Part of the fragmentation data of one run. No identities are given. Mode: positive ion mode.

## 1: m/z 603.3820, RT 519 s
>50%	603.3807
10-50%	311.2991
<10%	312.3017	601.4357	309.2849	313.3104	600.3726

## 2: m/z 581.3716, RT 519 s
>50%	581.3679
10-50%	311.2993
<10%	312.3015	579.3744	133.0883	313.3113

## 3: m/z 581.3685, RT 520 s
>50%	581.3677
10-50%	311.2989
<10%	312.3029	579.3506	133.0871	95.0861	252.1355	311.2529	579.4321	111.0463

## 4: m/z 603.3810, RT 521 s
>50%	603.3810
10-50%	311.2992	601.4387
<10%	312.3016	601.3702	177.1147

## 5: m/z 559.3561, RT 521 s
>50%	559.3547
10-50%	311.3001
<10%	312.3015	557.4090	89.0619	556.3350	556.8488	133.0873	556.4318	261.1342	435.2191

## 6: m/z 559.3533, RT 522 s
>50%	559.3537
10-50%	311.3000
<10%	557.4121	312.2994	133.0891	556.3484	89.0629	111.0469	261.1410	311.2389	267.2814	313.3121

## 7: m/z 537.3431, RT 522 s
>50%	537.3403
10-50%	311.2993
<10%	312.3020	535.3274	534.3362	282.2857	133.0875	313.3009	534.8334

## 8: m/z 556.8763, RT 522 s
>50%	311.2999
10-50%	312.3056
<10%	99.0457	133.0874	89.0620	553.8589

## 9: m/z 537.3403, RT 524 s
>50%	537.3406
10-50%	311.3005
<10%	312.3063	535.3311	133.0822	534.3310	111.0464	87.0450

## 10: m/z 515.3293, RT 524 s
>50%	515.3278
10-50%	311.2990	513.3850
<10%	312.3034	217.1075	89.0601	177.1138	133.0906	512.8177

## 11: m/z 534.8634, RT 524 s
>50%	311.2994
10-50%	312.3047
<10%	155.0747

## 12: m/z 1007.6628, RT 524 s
>50%	1007.6636
<10%	311.2992	312.3022	309.2854	1004.7068	1003.7150	1004.6350	310.2883

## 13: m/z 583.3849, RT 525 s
>50%	583.3843
10-50%	581.3632	581.8704	311.2995
<10%	312.3022	581.2845	580.3714	581.4404

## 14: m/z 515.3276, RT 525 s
>50%	515.3275
10-50%	311.2984	513.3883	312.3037
<10%	89.0595	133.0881

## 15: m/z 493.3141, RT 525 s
>50%	493.3127	311.3008
10-50%	312.2998
<10%	491.3177	133.0888

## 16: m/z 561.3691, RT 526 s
>50%	561.3721
10-50%	311.2998	559.3541	559.8572
<10%	312.3008	133.0871

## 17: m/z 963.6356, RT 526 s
>50%	963.6373
<10%	311.3002	312.3043	959.6893	313.3074

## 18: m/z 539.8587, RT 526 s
>50%	539.8563
10-50%	311.2990	537.3404	537.8442	538.3425
<10%	312.3041	282.2781

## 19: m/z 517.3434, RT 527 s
>50%	517.3424
10-50%	311.2999	515.3290	515.8257
<10%	312.3032	89.0574

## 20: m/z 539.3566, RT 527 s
>50%	539.3553
10-50%	311.2992	537.3440	537.8400
<10%	312.3025	89.0630	282.2824

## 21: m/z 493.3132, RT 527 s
>50%	311.2990	493.3147
10-50%	312.3017
<10%	313.2964	491.3070	89.0609

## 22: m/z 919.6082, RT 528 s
>50%	919.6100
<10%	311.3008	312.3030	133.0860

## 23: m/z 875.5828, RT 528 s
>50%	875.5837
<10%	311.3002	312.3044

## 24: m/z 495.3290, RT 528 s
>50%	495.3286
10-50%	311.3008
<10%	493.3140	312.3060	493.8132

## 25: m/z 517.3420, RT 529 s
>50%	517.3433
10-50%	311.2995
<10%	515.3332	515.8324	312.3092

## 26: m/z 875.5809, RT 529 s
>50%	875.5826
<10%	312.3039	311.2969	309.2820

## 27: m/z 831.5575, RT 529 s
>50%	831.5557
<10%	311.3004	312.3048	309.2867

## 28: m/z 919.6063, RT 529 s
>50%	311.2993	919.6097
10-50%	312.3034	133.0867
<10%	177.1132	901.6546	313.3047	355.3301	902.6611	309.2867	283.2639

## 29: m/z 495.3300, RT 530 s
>50%	495.3289
10-50%	311.3001	312.3033
<10%	493.3105

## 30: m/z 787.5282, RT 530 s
>50%	787.5303
<10%	311.2995	312.3074	309.2820

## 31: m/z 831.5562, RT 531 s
>50%	831.5563
<10%	311.3011	312.3017	133.0891	309.2827	313.3060	829.0529

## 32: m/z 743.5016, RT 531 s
>50%	743.5017
10-50%	603.5432
<10%	604.5509	605.5489	599.5176	265.2545	164.0121	740.5173	741.5338	309.2865

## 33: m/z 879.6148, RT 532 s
>50%	879.6152
<10%	311.2993	312.3055	876.5816	875.5858	877.5969	313.3069

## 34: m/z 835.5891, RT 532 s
>50%	835.5887
<10%	832.5582	831.5529	833.5619	312.3046	311.2987	313.3011	133.0885

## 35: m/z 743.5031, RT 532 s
>50%	743.5021
10-50%	603.5446
<10%	604.5449	265.2563	605.5537	308.3033	603.4705	311.2910	740.5515	120.9681	339.2964	283.2707	741.5361	247.2453

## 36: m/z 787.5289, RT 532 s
>50%	787.5291
10-50%	311.3003
<10%	312.3036	133.0876	309.2787	313.3080

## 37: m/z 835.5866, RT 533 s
>50%	835.5879
<10%	312.3042	832.5555	311.3021	831.5640	833.5518	313.3061

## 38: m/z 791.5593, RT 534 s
>50%	791.5609
<10%	312.3047	788.5295	311.2993	789.5408	787.5306	313.3064

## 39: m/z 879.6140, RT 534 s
>50%	879.6139
<10%	876.5881	875.5769	877.5978	311.2961	312.2958

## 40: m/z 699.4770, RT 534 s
>50%	699.4731
10-50%	184.0747
<10%	311.2968

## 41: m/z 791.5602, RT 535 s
>50%	791.5591
<10%	788.5325	311.2994	312.2999	789.5243	313.3021	787.5320	309.2786

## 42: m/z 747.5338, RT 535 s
>50%	747.5328
<10%	603.5441	604.5449	605.5543	311.2986	744.5118	745.5035	312.3015	265.2551

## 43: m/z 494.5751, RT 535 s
>50%	494.5728
<10%	494.4592

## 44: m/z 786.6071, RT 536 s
>50%	311.2990
10-50%	312.3015
<10%	133.0876	786.6082	177.1168	89.0622	769.5754	283.2629	763.8123

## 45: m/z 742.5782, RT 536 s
>50%	311.2995
10-50%	603.5439	312.3035	604.5488
<10%	133.0883	313.3045	605.5530	177.1164	164.0085	135.1164	265.2601	311.2355	339.2932	739.4465

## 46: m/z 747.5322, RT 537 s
>50%	747.5328
<10%	603.5441	604.5466	744.5085	605.5535	312.3032	311.2986	745.5056	308.3029	606.5569	135.1181

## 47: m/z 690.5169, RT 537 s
>50%	549.4950
10-50%	550.5003	551.5078
<10%	313.2775	282.2889	239.2415	311.3017	313.2009

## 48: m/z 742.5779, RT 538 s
>50%	311.2976	603.5453
10-50%	312.3036	604.5466
<10%	603.4757	605.5584	133.0868	577.5302	339.2909	95.0882	599.5016	742.5781	221.1416	697.4909

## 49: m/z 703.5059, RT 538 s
>50%	703.5048
10-50%	184.0752
<10%	700.4824	699.9886	311.2967	700.9786	701.4850	185.0789	312.3064	384.3322	701.3987

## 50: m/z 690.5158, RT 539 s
>50%	549.4952
10-50%	550.4989	551.5077
<10%	239.2391	687.4606	549.4173	552.5048	313.2787	686.9504	389.2525	117.0921	121.1030

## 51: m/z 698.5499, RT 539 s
>50%	311.2981
10-50%	312.3040	184.0753
<10%	133.0879	384.3387

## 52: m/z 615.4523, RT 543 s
>50%	615.4519
10-50%	355.0778	356.0696	357.0736
<10%	223.0658	329.2449	613.8908	226.0463	372.1061	613.3839	225.0621	224.0710	286.0139	300.0656

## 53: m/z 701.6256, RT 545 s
>50%	384.3315
10-50%	401.3576	665.6069	385.3346	402.3600	666.6123
<10%	184.0752	355.3036	386.3367	699.4850	699.9844	131.0868	367.3067	667.6168

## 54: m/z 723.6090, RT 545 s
>50%	723.6094
<10%	579.5343	311.2963

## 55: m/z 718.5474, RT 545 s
>50%	577.5273	575.5123
10-50%	578.5294	576.5154	579.5345
<10%	239.2411	282.2826	265.2543	95.0876	308.3017	137.1344	313.2743	184.0794	309.2926

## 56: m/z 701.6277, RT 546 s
>50%	384.3315
10-50%	401.3579	385.3348	665.6050	402.3614	666.6134	184.0757	355.3075
<10%	367.3057	131.0878	699.4874	105.0704	386.3378	667.6170

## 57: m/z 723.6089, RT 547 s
>50%	723.6096
<10%	579.5345	578.5297	580.5367

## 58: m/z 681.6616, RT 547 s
>50%	645.6389	381.3886
10-50%	646.6411	382.3915	364.3599
<10%	647.6379	100.1131	663.6482	681.6616	365.3602	664.6566	678.9644	383.3882	537.4958

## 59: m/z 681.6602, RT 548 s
>50%	381.3895	645.6362
10-50%	646.6409	364.3620	382.3925	663.6519	647.6446
<10%	365.3667	100.1132	664.6459	383.3939	537.5030	681.6612	117.1394

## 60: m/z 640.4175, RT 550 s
>50%	640.4150
10-50%	640.9175
<10%	639.4102

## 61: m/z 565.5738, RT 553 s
>50%	282.2831	310.3157
10-50%	299.3105	327.3439	311.3185	283.2868	309.3288	565.5734	281.2979
<10%	328.3447	300.3133	282.2422	299.2713

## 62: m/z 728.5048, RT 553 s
>50%	728.5023
<10%	117.0904	724.6150	725.6175

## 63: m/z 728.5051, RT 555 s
>50%	728.5057
<10%	725.6157	451.3853	184.0688	725.4845	311.2947

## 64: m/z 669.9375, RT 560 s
>50%	669.9459
10-50%	668.4045	667.4014
<10%	646.9474	622.0512

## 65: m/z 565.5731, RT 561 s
>50%	310.3148	282.2822
10-50%	327.3422	311.3196	283.2873	299.3103	309.3315	281.3000	565.5732
<10%	300.3119	328.3452

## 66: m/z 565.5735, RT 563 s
>50%	310.3145	282.2830
10-50%	299.3089	327.3401	311.3171	283.2862	281.2993	565.5731
<10%	300.3107	309.3267	328.3450	284.2917	282.2363	312.3177

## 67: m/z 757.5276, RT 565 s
>50%	757.5272
10-50%	755.4666	601.5128
<10%	602.5284	617.5215

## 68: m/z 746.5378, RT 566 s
>50%	603.5428
10-50%	604.5481	605.5494	606.5615	308.2934	265.2549	505.3455	602.5299
<10%	117.0931	115.0765	563.3822	175.1346	389.2542	339.3284

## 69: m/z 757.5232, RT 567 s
>50%	757.5253
10-50%	755.4680	601.5281
<10%	617.5335	311.2996	309.2864

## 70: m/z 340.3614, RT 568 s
>50%	340.3612
10-50%	88.0765
<10%	338.3446	95.0876

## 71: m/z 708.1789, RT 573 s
>50%	708.1757
10-50%	565.5196	563.5154	564.5151	361.0397	184.0744	357.0714
<10%	339.3318	225.0465	381.3786	360.0289	355.0760	566.5262	223.0659

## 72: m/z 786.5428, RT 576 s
>50%	786.5463
<10%	311.2992	133.0873	284.2681

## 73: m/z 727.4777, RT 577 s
>50%	727.4783
<10%	591.5318	184.0741	311.3025

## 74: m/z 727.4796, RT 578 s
>50%	727.4771
<10%	704.4732	591.5433	724.6190	184.0798

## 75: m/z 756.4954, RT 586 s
>50%	756.4992
<10%	617.5258	733.5125	200.1239	283.2687

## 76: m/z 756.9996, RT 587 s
>50%	757.0027
10-50%	755.4615
<10%	733.4880	733.9924	311.2954	617.5192	283.2623	649.4174	533.3425	417.2486	591.3679	734.4977

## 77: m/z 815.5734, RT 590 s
>50%	815.5674
10-50%	311.2977
<10%	312.2945	812.5632	813.5039	233.1784	812.0643

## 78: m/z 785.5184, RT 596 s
>50%	785.5204
<10%	311.2980	283.2698	649.4184	475.2913	591.3821	533.3382

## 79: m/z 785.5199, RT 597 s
>50%	785.5200
<10%	311.2971	591.3821	763.0068	762.5137	475.2970	534.3369	417.2487	707.4634	649.4268	765.4946	418.2542	200.1266

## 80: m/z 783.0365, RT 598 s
>50%	533.3361	475.2872	311.2943	87.0462	765.5022	417.2497	762.5158	781.2631	309.2832

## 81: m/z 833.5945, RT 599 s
>50%	311.2974
10-50%	312.3029	283.2652	447.2990	621.4214
<10%	133.0852	117.0918	389.2563	505.3434	679.4721	313.3141	311.2457	99.0819	186.1222

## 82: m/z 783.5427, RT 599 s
>50%	283.2680	311.2946	533.3392	475.2941	200.1252	763.0131
10-50%	781.2033	417.2454	707.5085	547.4808	591.3762

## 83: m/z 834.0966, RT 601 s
>50%	311.2975
10-50%	312.2973	117.0898	447.2999	563.3801	283.2657
<10%	505.3479	621.4226	389.2542	679.4666	175.1359	737.5123	177.1154	89.0611

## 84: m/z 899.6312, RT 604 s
>50%	311.2976
10-50%	312.2994
<10%	133.0853	815.0465	814.5306	177.1153	815.5510	331.1793	283.2713	284.2695	89.0598	375.2082	265.2545	313.3022

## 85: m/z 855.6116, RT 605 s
>50%	311.2968
10-50%	312.3015
<10%	133.0866	283.2658	177.1109	313.3006	852.5457	419.2228	375.2051

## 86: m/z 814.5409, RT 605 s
>50%	814.5381
10-50%	311.2973
<10%	812.0544	812.5522	811.5535	312.3013	475.2955	813.0398	200.1245	591.3815	649.4174	133.0870	309.2812	791.5298

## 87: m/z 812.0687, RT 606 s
>50%	311.2950
10-50%	812.0626	312.2990	533.3332	283.2663	177.1148	475.2958	200.1234
<10%	133.0873	229.1474	591.3715	649.4224

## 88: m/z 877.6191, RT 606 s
>50%	311.2975
10-50%	312.3010
<10%	133.0875	89.0623	283.2646	375.2071	267.2712	331.1773	287.1524

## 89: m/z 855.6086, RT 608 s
>50%	311.2971
10-50%	312.3011
<10%	133.0867	177.1152	852.5596	309.2840	255.2281	283.2638	243.1280	313.3059

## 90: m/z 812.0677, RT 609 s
>50%	311.2970
10-50%	312.3039
<10%	309.2791	417.2579	475.2934	133.0834	533.3353	649.4224	200.1203	283.2666	89.0610	707.4501	177.1211	331.1758

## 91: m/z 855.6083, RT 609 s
>50%	311.2979
10-50%	312.3024
<10%	133.0874	283.2653	313.3071	243.1228	89.0604	177.1137	419.2329

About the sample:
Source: Leptospira
Mass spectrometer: maXis
Study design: Three Leptospira strains were grown in two media, a minimal medium and a medium with vitamin B12, to compare their metabolite profiles. Blanks and standard mixes were run alongside the cultures.
Method: C18 LC-MS/MS positive mode, maXis
Medium: medium with vitamin B12
Strain: Paris
Study: Leptospira-media-test
Repository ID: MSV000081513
